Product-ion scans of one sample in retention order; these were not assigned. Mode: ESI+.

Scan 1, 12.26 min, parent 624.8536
158.965, 5 | 216.923, 11 | 226.951, 11 | 540.003, 10 | 622.028, 100 | 623.032, 17

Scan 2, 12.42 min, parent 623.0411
80.948, 8 | 90.977, 19 | 123.043, 19 | 137.056, 10 | 158.964, 26 | 195.099, 8 | 200.951, 11 | 216.922, 39 | 226.951, 33 | 295.151, 11 | 393.968, 13 | 415.974, 10 | 475.993, 22 | 477.986, 29 | 478.980, 8 | 540.007, 97 | 558.020, 19 | 623.032, 100

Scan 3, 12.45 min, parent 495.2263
90.977, 100 | 121.063, 10 | 123.041, 29 | 158.964, 51 | 163.000, 9 | 193.082, 15 | 195.102, 9 | 197.075, 9 | 221.115, 10 | 226.951, 32 | 235.097, 9 | 237.107, 7 | 239.086, 8 | 251.087, 13 | 267.123, 12 | 319.183, 8 | 493.226, 12 | 493.333, 8

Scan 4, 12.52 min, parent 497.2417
90.977, 75 | 121.064, 8 | 123.039, 10 | 137.056, 9 | 158.965, 100 | 179.068, 7 | 193.088, 10 | 197.079, 10 | 226.951, 88 | 235.133, 8 | 237.111, 14 | 251.126, 10 | 267.116, 13 | 267.153, 8 | 318.792, 9 | 325.165, 8 | 349.168, 7 | 495.263, 10

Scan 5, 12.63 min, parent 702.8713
90.978, 14 | 158.964, 22 | 200.952, 4 | 216.922, 6 | 226.951, 100 | 227.957, 5 | 228.954, 9 | 294.936, 10 | 362.927, 15 | 430.916, 7 | 699.628, 5

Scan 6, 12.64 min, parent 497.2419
83.060, 9 | 90.977, 71 | 121.063, 7 | 123.044, 12 | 137.060, 7 | 158.964, 100 | 164.080, 6 | 179.068, 8 | 181.085, 6 | 223.094, 8 | 226.951, 43 | 227.954, 4 | 235.127, 9 | 251.129, 6 | 253.106, 4 | 295.152, 9 | 323.144, 5 | 495.234, 8

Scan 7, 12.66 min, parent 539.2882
83.061, 8 | 90.975, 8 | 123.041, 18 | 179.067, 8 | 193.081, 9 | 200.952, 100 | 226.954, 9 | 237.110, 9 | 251.087, 9 | 251.125, 12 | 256.261, 10 | 277.143, 9 | 284.298, 11 | 295.156, 8 | 311.286, 8 | 336.929, 11 | 537.264, 8 | 539.287, 12

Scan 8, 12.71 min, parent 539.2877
90.978, 15 | 158.964, 9 | 163.075, 11 | 179.070, 9 | 181.085, 10 | 195.102, 9 | 200.951, 100 | 221.113, 10 | 237.112, 12 | 251.087, 13 | 251.124, 9 | 256.265, 16 | 277.150, 9 | 283.262, 8 | 284.294, 11 | 311.289, 12 | 537.264, 9 | 539.290, 11

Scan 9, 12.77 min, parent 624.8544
158.963, 6 | 216.924, 9 | 226.951, 17 | 477.990, 4 | 540.008, 11 | 622.028, 100 | 623.033, 20

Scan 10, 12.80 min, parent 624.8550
158.964, 6 | 216.922, 7 | 226.951, 13 | 477.988, 5 | 540.009, 12 | 558.010, 5 | 622.028, 100 | 623.031, 13

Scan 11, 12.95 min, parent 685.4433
90.978, 6 | 123.043, 4 | 137.055, 4 | 190.927, 4 | 195.098, 4 | 200.951, 3 | 209.080, 2 | 216.925, 18 | 218.920, 6 | 226.952, 14 | 235.140, 3 | 253.104, 3 | 267.128, 2 | 381.226, 3 | 683.387, 3 | 683.551, 3 | 683.618, 4 | 685.434, 100

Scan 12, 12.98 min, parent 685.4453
90.976, 15 | 123.042, 18 | 137.059, 16 | 158.966, 35 | 165.086, 16 | 181.083, 23 | 195.102, 16 | 216.925, 52 | 218.919, 29 | 221.119, 17 | 226.950, 100 | 237.111, 17 | 336.930, 20 | 342.868, 15 | 344.866, 14 | 352.898, 27 | 410.860, 16 | 683.629, 43

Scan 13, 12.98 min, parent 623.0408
62.983, 12 | 90.977, 34 | 158.964, 36 | 181.080, 12 | 200.950, 16 | 216.923, 62 | 226.952, 100 | 227.957, 10 | 267.122, 11 | 336.930, 12 | 351.958, 9 | 415.976, 10 | 455.983, 10 | 477.987, 28 | 540.003, 88 | 541.032, 12 | 558.013, 26 | 623.034, 92

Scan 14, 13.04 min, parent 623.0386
80.951, 7 | 90.977, 11 | 123.043, 9 | 158.963, 32 | 200.952, 30 | 216.921, 37 | 226.951, 58 | 323.145, 9 | 333.951, 9 | 393.973, 12 | 415.974, 11 | 455.990, 27 | 475.997, 26 | 477.990, 43 | 478.975, 8 | 540.007, 100 | 558.018, 30 | 623.033, 95

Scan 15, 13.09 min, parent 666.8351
90.977, 10 | 122.070, 6 | 200.950, 19 | 215.071, 6 | 226.953, 100 | 278.150, 6 | 311.150, 6 | 336.927, 11 | 362.925, 21 | 394.888, 14 | 530.854, 7 | 551.332, 26 | 607.395, 20 | 608.389, 18 | 663.337, 8 | 663.457, 28 | 664.455, 26 | 665.280, 6

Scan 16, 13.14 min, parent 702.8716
90.977, 5 | 158.964, 15 | 226.952, 100 | 294.939, 6 | 362.926, 28 | 430.917, 10

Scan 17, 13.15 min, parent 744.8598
64.977, 8 | 83.061, 9 | 90.977, 7 | 158.962, 4 | 200.952, 100 | 226.953, 28 | 336.927, 81 | 362.926, 5 | 404.914, 35 | 472.901, 21 | 540.896, 4

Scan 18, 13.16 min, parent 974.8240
90.976, 9 | 158.963, 15 | 226.952, 65 | 227.956, 5 | 294.934, 9 | 336.928, 5 | 354.902, 6 | 362.927, 56 | 404.915, 6 | 430.915, 100 | 431.915, 10 | 498.900, 49 | 499.902, 8 | 566.888, 48 | 634.873, 25 | 640.842, 5 | 702.867, 25 | 770.852, 14

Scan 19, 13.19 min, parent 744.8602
83.060, 10 | 158.965, 12 | 200.954, 90 | 226.951, 20 | 336.927, 100 | 362.926, 7 | 404.910, 42 | 405.921, 6 | 472.902, 16 | 514.889, 5 | 540.887, 6

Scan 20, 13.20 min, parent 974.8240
158.966, 7 | 226.953, 45 | 294.939, 8 | 362.926, 40 | 430.914, 100 | 431.915, 7 | 472.900, 4 | 498.899, 32 | 566.891, 43 | 634.870, 16 | 702.865, 17 | 770.847, 5

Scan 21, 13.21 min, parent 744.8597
158.964, 9 | 200.952, 100 | 226.952, 18 | 268.939, 7 | 336.926, 86 | 337.928, 8 | 404.912, 27 | 472.899, 18 | 540.887, 6

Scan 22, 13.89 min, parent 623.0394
289.943, 4 | 331.954, 5 | 351.961, 7 | 353.958, 4 | 393.970, 17 | 395.965, 4 | 413.980, 11 | 415.972, 10 | 455.989, 15 | 457.984, 5 | 475.993, 17 | 477.991, 30 | 540.006, 91 | 541.007, 8 | 558.016, 27 | 559.024, 4 | 623.033, 100

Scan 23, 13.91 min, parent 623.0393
289.945, 4 | 331.955, 9 | 351.961, 7 | 393.970, 13 | 413.976, 11 | 415.975, 14 | 455.986, 14 | 457.986, 5 | 475.994, 19 | 477.990, 32 | 540.005, 92 | 541.006, 11 | 558.016, 26 | 623.030, 100

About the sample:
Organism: Homo sapiens
Mass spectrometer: maXis
Run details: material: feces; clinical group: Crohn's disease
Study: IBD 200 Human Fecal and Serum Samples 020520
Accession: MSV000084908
